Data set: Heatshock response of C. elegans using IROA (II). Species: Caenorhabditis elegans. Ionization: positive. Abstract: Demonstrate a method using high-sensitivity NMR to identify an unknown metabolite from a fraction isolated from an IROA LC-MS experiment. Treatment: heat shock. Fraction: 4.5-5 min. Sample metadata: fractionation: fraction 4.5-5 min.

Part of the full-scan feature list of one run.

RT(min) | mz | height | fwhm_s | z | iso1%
0.02 | 143.9968 | 5.5e6 | 1 | - | -
0.03 | 168.9195 | 7.6e5 | 42 | - | -
0.03 | 162.9671 | 4.4e5 | 3 | - | -
0.03 | 223.9884 | 5.7e6 | 2 | - | -
0.03 | 264.8729 | 5.6e6 | 2 | - | -
0.03 | 116.9474 | 5.1e6 | 2 | - | -
0.03 | 90.9477 | 4.9e6 | 2 | - | -
0.03 | 172.9775 | 4.8e6 | 2 | - | -
0.03 | 163.9649 | 4.8e6 | 2 | - | -
0.03 | 202.0161 | 4.3e6 | 2 | 1 | 6
0.03 | 145.9899 | 4.2e6 | 2 | - | -
0.03 | 180.9899 | 4.1e6 | 2 | - | -
0.03 | 187.9641 | 4.0e6 | 2 | - | -
0.03 | 134.9579 | 3.8e6 | 2 | - | -
0.03 | 158.9723 | 3.8e6 | 3 | - | -
0.03 | 100.9318 | 3.7e6 | 2 | - | -
0.03 | 160.9895 | 3.7e6 | 2 | - | -
0.03 | 179.0002 | 3.6e6 | 2 | - | -
0.03 | 144.9822 | 3.5e6 | 2 | - | -
0.03 | 154.9670 | 3.4e6 | 2 | - | -
0.03 | 305.8994 | 3.4e6 | 2 | - | -
0.03 | 160.9696 | 3.2e6 | 2 | - | -
0.03 | 155.9744 | 3.2e6 | 2 | - | -
0.03 | 140.9958 | 3.1e6 | 2 | - | -
0.03 | 145.9544 | 3.1e6 | 2 | - | -
0.03 | 98.5121 | 2.9e6 | 2 | - | -
0.03 | 111.9684 | 2.7e6 | 2 | - | -
0.03 | 97.9686 | 2.3e6 | 2 | - | -
0.03 | 328.9153 | 2.1e6 | 2 | - | -
0.03 | 246.8622 | 2.1e6 | 2 | - | -
0.03 | 119.9431 | 1.9e6 | 2 | - | -
0.03 | 154.9902 | 1.8e6 | 2 | - | -
0.03 | 137.9537 | 1.7e6 | 2 | - | -
0.03 | 116.9720 | 1.7e6 | 2 | - | -
0.03 | 72.9372 | 1.7e6 | 2 | - | -
0.03 | 164.0004 | 1.6e6 | 2 | - | -
0.03 | 108.9584 | 1.4e6 | 2 | - | -
0.03 | 74.9529 | 1.4e6 | 2 | - | -
0.03 | 177.9798 | 1.2e6 | 2 | - | -
0.03 | 142.9912 | 1.2e6 | 2 | - | -
0.03 | 114.9642 | 1.2e6 | 2 | - | -
0.03 | 114.9563 | 1.1e6 | 2 | - | -
0.03 | 146.9804 | 1.1e6 | 2 | - | -
0.03 | 187.0165 | 1.1e6 | 2 | - | -
0.03 | 173.9848 | 1.1e6 | 2 | - | -
0.03 | 117.9798 | 1.1e6 | 2 | - | -
0.03 | 154.9638 | 1.0e6 | 2 | - | -
0.03 | 89.5068 | 9.5e5 | 2 | - | -
0.03 | 183.9855 | 9.2e5 | 2 | - | -
0.03 | 286.8916 | 9.0e5 | 2 | - | -
0.03 | 99.5123 | 8.8e5 | 2 | - | -
0.03 | 96.9605 | 8.6e5 | 2 | - | -
0.03 | 165.9829 | 8.5e5 | 2 | - | -
0.03 | 117.9586 | 8.1e5 | 2 | - | -
0.03 | 165.9626 | 6.5e5 | 2 | - | -
0.03 | 151.0115 | 6.5e5 | 2 | - | -
0.03 | 436.3423 | 6.4e5 | 42 | - | -
0.03 | 127.4719 | 6.3e5 | 1 | - | -
0.03 | 364.7977 | 6.2e5 | 2 | - | -
0.03 | 112.9669 | 5.9e5 | 3 | - | -
0.03 | 276.8966 | 5.8e5 | 4 | - | -
0.03 | 303.9041 | 5.6e5 | 1 | - | -
0.03 | 129.9586 | 5.5e5 | 2 | - | -
0.03 | 177.9562 | 5.3e5 | 3 | - | -
0.03 | 189.0169 | 4.7e5 | 2 | - | -
0.03 | 144.9566 | 4.6e5 | 2 | - | -
0.03 | 147.9521 | 4.6e5 | 2 | - | -
0.03 | 263.8758 | 4.4e5 | 2 | - | -
0.03 | 290.9127 | 4.4e5 | 1 | - | -
0.04 | 140.9618 | 5.5e6 | 3 | 1 | 11
0.04 | 289.8886 | 1.2e6 | 2 | - | -
0.04 | 162.9528 | 1.1e6 | 2 | - | -
0.04 | 181.9883 | 1.0e6 | 3 | - | -
0.04 | 176.9845 | 1.0e6 | 2 | - | -
0.04 | 314.8496 | 7.4e5 | 4 | - | -
0.04 | 212.9571 | 6.9e5 | 2 | - | -
0.04 | 144.9422 | 5.8e5 | 2 | - | -
0.04 | 170.4880 | 5.7e5 | 2 | - | -
0.04 | 249.9389 | 4.8e5 | 4 | - | -
0.04 | 73.0649 | 4.4e5 | 47 | - | -
0.04 | 198.9599 | 4.4e5 | 1 | - | -
0.04 | 193.9300 | 4.5e5 | 6 | - | -
0.05 | 102.1278 | 1.5e6 | 46 | - | -
0.08 | 201.0083 | 9.6e5 | 46 | - | -
0.19 | 141.9532 | 6.5e5 | 12 | - | -
0.20 | 139.9633 | 5.7e6 | 42 | - | -
0.26 | 70.0127 | 4.6e6 | 29 | - | -
0.30 | 125.9611 | 6.5e5 | 44 | - | -
0.30 | 141.9775 | 4.1e5 | 3 | - | -
0.31 | 141.9535 | 5.7e5 | 9 | - | -
0.32 | 143.9590 | 1.8e6 | 7 | - | -
0.36 | 298.8773 | 8.0e5 | 40 | - | -
0.38 | 116.1071 | 3.0e6 | 47 | - | -
0.39 | 141.9536 | 5.8e5 | 7 | - | -
0.40 | 136.0758 | 4.4e5 | 13 | - | -
0.42 | 143.9590 | 1.7e6 | 3 | - | -
0.44 | 141.9532 | 6.4e5 | 10 | - | -
0.44 | 159.9625 | 4.7e5 | 9 | - | -
0.49 | 141.9540 | 6.3e5 | 6 | - | -
0.50 | 159.9626 | 4.9e5 | 18 | - | -
0.55 | 141.9535 | 5.3e5 | 5 | - | -
0.57 | 136.0757 | 4.3e5 | 4 | - | -
0.65 | 220.9346 | 4.2e5 | 40 | - | -
0.65 | 135.1017 | 4.2e5 | 42 | - | -
0.67 | 236.9069 | 5.6e5 | 40 | - | -
0.67 | 127.0753 | 4.1e5 | 4 | - | -
0.70 | 248.0904 | 4.8e5 | 4 | - | -
0.70 | 208.0870 | 9.7e5 | 5 | - | -
0.70 | 210.0852 | 4.8e5 | 5 | - | -
0.71 | 215.1105 | 6.6e5 | 5 | - | -
0.72 | 151.1820 | 5.1e6 | 5 | - | -
0.72 | 150.1786 | 3.1e6 | 5 | - | -
0.72 | 289.9270 | 5.7e5 | 4 | - | -
0.72 | 102.0339 | 4.2e6 | 4 | - | -
0.72 | 271.9164 | 3.6e6 | 4 | - | -
0.72 | 148.1719 | 2.8e6 | 5 | - | -
0.72 | 255.9388 | 2.5e6 | 3 | - | -
0.72 | 129.1386 | 2.1e6 | 5 | - | -
0.72 | 136.1622 | 1.4e6 | 5 | - | -
0.72 | 100.0244 | 1.3e6 | 3 | - | -
0.72 | 273.9490 | 1.1e6 | 4 | - | -
0.72 | 111.5494 | 9.1e5 | 4 | - | -
0.72 | 192.9844 | 7.2e5 | 4 | - | -
0.72 | 165.0609 | 6.8e5 | 4 | - | -
0.72 | 175.0452 | 6.8e5 | 3 | - | -
0.72 | 130.1421 | 6.7e5 | 5 | - | -
0.72 | 93.9842 | 6.4e5 | 3 | - | -
0.72 | 250.9332 | 6.4e5 | 4 | - | -
0.72 | 143.0017 | 6.0e5 | 4 | - | -
0.72 | 142.0351 | 5.9e5 | 3 | - | -
0.72 | 190.9513 | 5.9e5 | 4 | - | -
0.72 | 208.9620 | 5.5e5 | 3 | - | -
0.72 | 80.0159 | 5.4e5 | 3 | - | -
0.72 | 100.0329 | 5.3e5 | 3 | - | -
0.72 | 119.1357 | 5.2e5 | 4 | - | -
0.72 | 257.9362 | 5.0e5 | 3 | - | -
0.72 | 72.5021 | 4.2e5 | 2 | - | -
0.72 | 154.1856 | 4.1e5 | 4 | - | -
0.73 | 156.0142 | 5.0e6 | 3 | 1 | 12
0.73 | 218.9837 | 4.5e6 | 3 | 1 | 26
0.73 | 114.9877 | 3.9e6 | 3 | 1 | 14
0.73 | 230.8900 | 3.1e6 | 4 | - | -
0.73 | 91.0276 | 2.6e6 | 4 | - | -
0.73 | 232.9229 | 2.3e6 | 4 | 1 | 17
0.73 | 97.9914 | 2.2e6 | 4 | - | -
0.73 | 152.0360 | 2.0e6 | 3 | - | -
0.73 | 255.9442 | 1.8e6 | 3 | - | -
0.73 | 106.9632 | 1.7e6 | 4 | - | -
0.73 | 82.5371 | 1.5e6 | 4 | - | -
0.73 | 147.9896 | 1.0e6 | 4 | - | -
0.73 | 82.0223 | 1.0e6 | 4 | - | -
0.73 | 148.0510 | 8.1e5 | 3 | - | -
0.73 | 256.8947 | 7.1e5 | 3 | - | -
0.73 | 162.9674 | 6.6e5 | 4 | - | -
0.73 | 112.1121 | 6.5e5 | 4 | - | -
0.73 | 191.0227 | 6.4e5 | 4 | - | -
0.73 | 346.9087 | 5.7e5 | 3 | - | -
0.73 | 169.0459 | 5.7e5 | 3 | - | -
0.73 | 344.8759 | 5.3e5 | 3 | - | -
0.73 | 162.9914 | 4.9e5 | 3 | - | -
0.73 | 85.9631 | 4.5e5 | 4 | - | -
0.73 | 78.5203 | 4.3e5 | 3 | - | -
0.73 | 91.5239 | 4.2e5 | 4 | - | -
0.73 | 98.4707 | 4.1e5 | 3 | - | -
0.73 | 214.9176 | 5.2e6 | 4 | - | -
0.73 | 171.9917 | 5.1e6 | 4 | 1 | 5
0.73 | 234.9612 | 4.7e6 | 3 | 1 | 19
0.73 | 111.0095 | 4.1e6 | 3 | 1 | 7
0.73 | 145.0173 | 3.6e6 | 4 | - | -
0.73 | 92.1174 | 3.4e6 | 3 | - | -
0.73 | 90.1108 | 2.8e6 | 3 | - | -
0.73 | 133.9991 | 2.4e6 | 3 | 1 | 12
0.73 | 73.0842 | 2.0e6 | 3 | - | -
0.73 | 162.0074 | 1.9e6 | 4 | - | -
0.73 | 129.9792 | 1.8e6 | 4 | - | -
0.73 | 138.9915 | 1.8e6 | 4 | - | -
0.73 | 250.9388 | 1.7e6 | 3 | - | -
0.73 | 241.9995 | 1.3e6 | 3 | - | -
0.73 | 107.0964 | 1.2e6 | 4 | - | -
0.73 | 169.9603 | 1.2e6 | 4 | - | -
0.73 | 100.0414 | 1.2e6 | 4 | - | -
0.73 | 91.1141 | 1.1e6 | 2 | - | -
0.73 | 104.5234 | 1.0e6 | 4 | - | -
0.73 | 198.9400 | 9.5e5 | 3 | - | -
0.73 | 190.0024 | 6.7e5 | 4 | - | -
0.73 | 163.9512 | 6.4e5 | 4 | - | -
0.73 | 91.0245 | 6.2e5 | 3 | - | -
0.73 | 84.0101 | 5.4e5 | 3 | - | -
0.73 | 135.1587 | 5.4e5 | 5 | - | -
0.73 | 82.0138 | 5.3e5 | 4 | - | -
0.73 | 88.5249 | 5.0e5 | 4 | - | -
0.73 | 119.0190 | 4.5e5 | 3 | - | -
0.73 | 142.9778 | 4.5e5 | 5 | - | -
0.73 | 260.9242 | 4.3e5 | 3 | - | -
0.74 | 99.5312 | 5.1e6 | 4 | - | -
0.74 | 163.0278 | 3.7e6 | 4 | - | -
0.74 | 166.9864 | 3.2e6 | 4 | - | -
0.74 | 79.5196 | 2.9e6 | 4 | - | -
0.74 | 117.9458 | 2.9e6 | 4 | - | -
0.74 | 75.0909 | 2.9e6 | 3 | - | -
0.74 | 170.0662 | 2.7e6 | 4 | 1 | 10
0.74 | 135.9564 | 2.2e6 | 4 | - | -
0.74 | 239.9665 | 2.2e6 | 3 | 1 | 12
0.74 | 93.0154 | 2.1e6 | 4 | - | -
0.74 | 174.0248 | 1.8e6 | 4 | - | -
0.74 | 145.0347 | 1.8e6 | 4 | - | -
0.74 | 167.9634 | 1.7e6 | 4 | - | -
0.74 | 257.9771 | 1.7e6 | 3 | - | -
0.74 | 144.9475 | 1.6e6 | 4 | - | -
0.74 | 186.0438 | 1.3e6 | 4 | - | -
0.74 | 153.9485 | 1.2e6 | 4 | - | -
0.74 | 182.9025 | 1.1e6 | 4 | - | -
0.74 | 87.5256 | 1.1e6 | 4 | - | -
0.74 | 126.9369 | 1.1e6 | 4 | - | -
0.74 | 91.1014 | 1.0e6 | 3 | - | -
0.74 | 118.9840 | 1.0e6 | 3 | - | -
0.74 | 146.9442 | 1.0e6 | 4 | - | -
0.74 | 92.5223 | 9.8e5 | 4 | - | -
0.74 | 74.0876 | 9.6e5 | 3 | - | -
0.74 | 247.9036 | 9.4e5 | 3 | - | -
0.74 | 124.9739 | 9.3e5 | 4 | - | -
0.74 | 161.0121 | 9.1e5 | 4 | - | -
0.74 | 254.0841 | 7.4e5 | 3 | - | -
0.74 | 116.0020 | 7.2e5 | 3 | - | -
0.74 | 171.9591 | 7.1e5 | 4 | - | -
0.74 | 73.0779 | 6.6e5 | 3 | - | -
0.74 | 190.9793 | 6.5e5 | 4 | - | -
0.74 | 152.9686 | 5.6e5 | 4 | - | -
0.74 | 144.9568 | 5.4e5 | 4 | - | -
0.74 | 266.9111 | 5.4e5 | 6 | - | -
0.74 | 256.9398 | 5.1e5 | 3 | - | -
0.74 | 168.2077 | 4.9e5 | 6 | - | -
0.74 | 261.1076 | 4.8e5 | 3 | - | -
0.74 | 270.9194 | 4.7e5 | 3 | - | -
0.74 | 328.8979 | 4.7e5 | 3 | - | -
0.74 | 185.9840 | 4.4e5 | 6 | - | -
0.74 | 243.0004 | 4.4e5 | 2 | - | -
0.74 | 258.8916 | 4.4e5 | 3 | - | -
0.74 | 320.9096 | 4.1e5 | 3 | - | -
0.74 | 149.9529 | 3.0e6 | 4 | - | -
0.74 | 151.9497 | 1.9e6 | 4 | - | -
0.74 | 99.0336 | 7.6e5 | 4 | - | -
0.74 | 210.9506 | 7.1e5 | 4 | - | -
0.75 | 70.5144 | 1.2e6 | 4 | - | -
0.75 | 79.5165 | 4.7e5 | 4 | - | -
0.75 | 102.5356 | 4.3e5 | 4 | - | -
0.75 | 212.9463 | 8.4e5 | 5 | - | -
0.75 | 108.1398 | 7.8e5 | 3 | - | -
0.75 | 107.4760 | 7.7e5 | 3 | - | -
0.75 | 86.0965 | 6.7e5 | 3 | - | -
0.76 | 126.9982 | 1.4e6 | 45 | - | -
0.76 | 150.0142 | 1.3e6 | 46 | - | -
0.76 | 103.1230 | 1.0e6 | 3 | - | -
0.77 | 112.0870 | 8.9e5 | 3 | - | -
0.77 | 116.0707 | 4.3e6 | 2 | 1 | 8
0.77 | 138.1140 | 1.8e6 | 3 | - | -
0.77 | 115.0867 | 1.3e6 | 2 | - | -
0.77 | 121.0874 | 8.0e5 | 3 | - | -
0.77 | 282.9053 | 4.1e5 | 6 | - | -
0.78 | 148.1162 | 4.5e6 | 3 | 1 | 16
0.78 | 152.1296 | 3.9e6 | 3 | - | -
0.78 | 130.0863 | 3.8e6 | 3 | - | -
0.78 | 136.1065 | 2.1e6 | 3 | - | -
0.78 | 100.9990 | 1.4e6 | 3 | - | -
0.78 | 131.0897 | 9.3e5 | 3 | 1 | 15
0.78 | 151.1263 | 7.8e5 | 3 | - | -
0.78 | 137.1107 | 4.4e5 | 2 | - | -
0.78 | 119.0096 | 4.2e5 | 4 | - | -
0.78 | 231.0653 | 4.2e5 | 2 | - | -
0.78 | 152.9472 | 2.8e6 | 3 | - | -
0.78 | 170.9578 | 1.2e6 | 4 | - | -
0.78 | 168.9194 | 7.4e5 | 5 | - | -
0.78 | 204.9571 | 6.0e5 | 2 | - | -
0.79 | 220.9346 | 2.5e6 | 4 | - | -
0.79 | 236.9071 | 1.8e6 | 4 | - | -
0.79 | 169.0948 | 1.7e6 | 3 | - | -
0.79 | 288.9220 | 1.4e6 | 4 | - | -
0.79 | 155.0791 | 1.1e6 | 3 | - | -
0.79 | 140.0683 | 7.8e5 | 5 | - | -
0.79 | 177.0611 | 7.6e5 | 2 | - | -
0.79 | 356.9093 | 5.8e5 | 3 | - | -
0.79 | 117.1387 | 4.8e5 | 4 | - | -
0.79 | 304.8950 | 2.2e6 | 3 | - | -
0.79 | 175.1150 | 1.0e6 | 3 | - | -
0.79 | 191.0767 | 1.0e6 | 3 | - | -
0.79 | 372.8826 | 8.7e5 | 3 | - | -
0.79 | 440.8701 | 6.9e5 | 3 | - | -
0.79 | 197.0968 | 6.4e5 | 3 | - | -
0.79 | 207.0507 | 5.2e5 | 3 | - | -
0.79 | 136.0746 | 4.6e5 | 9 | - | -
0.79 | 170.0972 | 4.1e5 | 8 | - | -
0.80 | 252.8810 | 5.4e5 | 4 | - | -
0.80 | 294.9389 | 1.4e6 | 3 | - | -
0.80 | 514.8754 | 8.8e5 | 2 | - | -
0.80 | 666.8242 | 4.4e5 | 2 | - | -
0.80 | 498.9014 | 4.3e5 | 3 | - | -
0.81 | 174.9381 | 5.3e6 | 2 | 1 | 2
0.81 | 190.9120 | 4.8e6 | 2 | - | -
0.81 | 274.8732 | 4.2e6 | 2 | - | -
0.81 | 310.9128 | 2.9e6 | 2 | 1 | 5
0.81 | 378.9003 | 2.8e6 | 2 | 1 | 6
0.81 | 394.8743 | 2.4e6 | 2 | - | -
0.81 | 326.8867 | 2.2e6 | 2 | - | -
0.81 | 462.8617 | 2.0e6 | 2 | 1 | 7
0.81 | 446.8878 | 1.9e6 | 2 | 1 | 7
0.81 | 156.0422 | 1.6e6 | 3 | - | -
0.81 | 320.8686 | 1.4e6 | 3 | - | -
0.81 | 362.9263 | 1.3e6 | 3 | - | -
0.81 | 410.8482 | 1.1e6 | 2 | - | -
0.81 | 478.8358 | 1.0e6 | 2 | - | -
0.81 | 430.9139 | 9.7e5 | 3 | - | -
0.81 | 342.8608 | 9.5e5 | 2 | - | -
0.81 | 206.8859 | 9.4e5 | 2 | - | -
0.81 | 530.8494 | 9.2e5 | 2 | - | -
0.81 | 276.8714 | 8.4e5 | 2 | - | -
0.81 | 192.9102 | 7.1e5 | 2 | - | -
0.81 | 456.8436 | 6.7e5 | 3 | - | -
0.81 | 108.9488 | 6.3e5 | 2 | - | -
0.81 | 546.8232 | 6.0e5 | 2 | - | -
0.81 | 598.8368 | 5.9e5 | 2 | - | -
0.81 | 388.8561 | 5.7e5 | 3 | - | -
0.81 | 336.8423 | 5.7e5 | 3 | - | -
0.81 | 582.8629 | 5.3e5 | 2 | - | -
0.81 | 138.0890 | 4.2e5 | 4 | - | -
0.81 | 614.8108 | 4.1e5 | 2 | - | -
0.82 | 200.0407 | 9.7e5 | 3 | 1 | 25
0.82 | 216.0147 | 8.1e5 | 2 | 1 | 21
0.82 | 194.0328 | 7.6e5 | 2 | - | -
0.82 | 206.0608 | 5.7e5 | 3 | - | -
0.82 | 200.0528 | 4.8e5 | 2 | - | -
0.82 | 222.0347 | 4.4e5 | 2 | - | -
0.82 | 178.0587 | 2.1e6 | 3 | 1 | 22
0.82 | 184.0789 | 1.3e6 | 3 | - | -
0.82 | 133.1336 | 6.0e5 | 3 | - | -
0.82 | 113.1074 | 5.9e5 | 3 | - | -
0.82 | 183.0756 | 4.3e5 | 3 | - | -
0.83 | 189.1598 | 2.0e6 | 3 | - | -
0.83 | 219.0829 | 1.4e6 | 2 | - | -
0.83 | 198.1900 | 1.2e6 | 3 | - | -
0.83 | 235.0568 | 1.1e6 | 2 | - | -
0.83 | 197.1867 | 8.7e5 | 3 | - | -
0.83 | 190.1631 | 8.1e5 | 3 | - | -
0.83 | 120.0033 | 7.2e5 | 2 | - | -
0.83 | 225.1029 | 6.4e5 | 2 | - | -
0.83 | 241.0769 | 5.7e5 | 2 | - | -
0.83 | 196.1833 | 4.5e5 | 3 | - | -
0.84 | 197.1009 | 4.5e6 | 2 | - | -
0.84 | 157.0802 | 3.9e6 | 3 | 1 | 13
0.84 | 161.0935 | 3.4e6 | 3 | - | -
0.84 | 213.0749 | 3.0e6 | 2 | - | -
0.84 | 203.1210 | 2.5e6 | 2 | - | -
0.84 | 219.0949 | 1.7e6 | 2 | - | -
0.84 | 174.1603 | 1.4e6 | 4 | - | -
0.84 | 198.1043 | 1.3e6 | 2 | - | -
0.84 | 150.0140 | 1.2e6 | 3 | - | -
0.84 | 202.1177 | 1.0e6 | 2 | - | -
0.84 | 214.0782 | 9.6e5 | 2 | - | -
0.84 | 110.0713 | 9.0e5 | 3 | - | -
0.84 | 218.0916 | 6.7e5 | 2 | - | -
0.84 | 165.9878 | 5.3e5 | 2 | - | -
0.84 | 182.1866 | 4.7e5 | 3 | - | -
0.84 | 220.0861 | 4.4e5 | 1 | - | -
0.84 | 161.1285 | 1.3e6 | 3 | - | -
0.84 | 167.1486 | 1.1e6 | 3 | - | -
0.84 | 355.2507 | 1.1e6 | 1 | - | -
0.84 | 292.1978 | 6.6e5 | 2 | - | -
0.84 | 160.0902 | 5.2e5 | 3 | - | -
0.84 | 259.0714 | 5.0e5 | 3 | - | -
0.84 | 275.0437 | 4.2e5 | 2 | - | -
0.85 | 76.0394 | 3.5e6 | 2 | 1 | 10
0.85 | 182.1361 | 1.2e6 | 3 | - | -
0.85 | 229.0948 | 6.8e5 | 2 | - | -
0.85 | 115.0883 | 5.8e5 | 4 | - | -
0.85 | 205.9747 | 4.6e5 | 2 | - | -
0.85 | 122.1131 | 4.5e5 | 2 | - | -
0.85 | 158.0924 | 4.4e5 | 3 | - | -
0.85 | 223.0747 | 1.9e6 | 3 | - | -
0.85 | 142.0264 | 1.4e6 | 3 | - | -
0.85 | 109.0600 | 1.3e6 | 3 | - | -
0.85 | 78.0461 | 1.2e6 | 2 | - | -
0.85 | 88.0394 | 1.0e6 | 3 | - | -
0.85 | 142.9481 | 7.2e5 | 4 | - | -
0.85 | 190.0022 | 7.1e5 | 3 | - | -
0.85 | 216.9195 | 7.0e5 | 4 | - | -
0.85 | 177.1193 | 6.2e5 | 3 | - | -
0.85 | 122.0812 | 5.6e5 | 2 | - | -
0.85 | 130.0976 | 4.9e5 | 3 | - | -
0.85 | 244.0411 | 4.9e5 | 3 | - | -
0.85 | 143.0298 | 4.6e5 | 3 | - | -
0.85 | 336.1488 | 4.1e5 | 3 | - | -
0.86 | 170.0925 | 3.9e6 | 2 | - | -
0.86 | 92.0616 | 3.0e6 | 1 | - | -
0.86 | 177.1159 | 2.8e6 | 2 | - | -
0.86 | 198.1237 | 1.8e6 | 2 | - | -
0.86 | 133.0608 | 1.6e6 | 3 | - | -
0.86 | 171.0958 | 1.3e6 | 2 | - | -
0.86 | 121.1082 | 1.2e6 | 2 | - | -
0.86 | 193.9301 | 1.1e6 | 4 | - | -
0.86 | 230.0982 | 1.1e6 | 3 | - | -
0.86 | 200.9472 | 9.1e5 | 4 | - | -
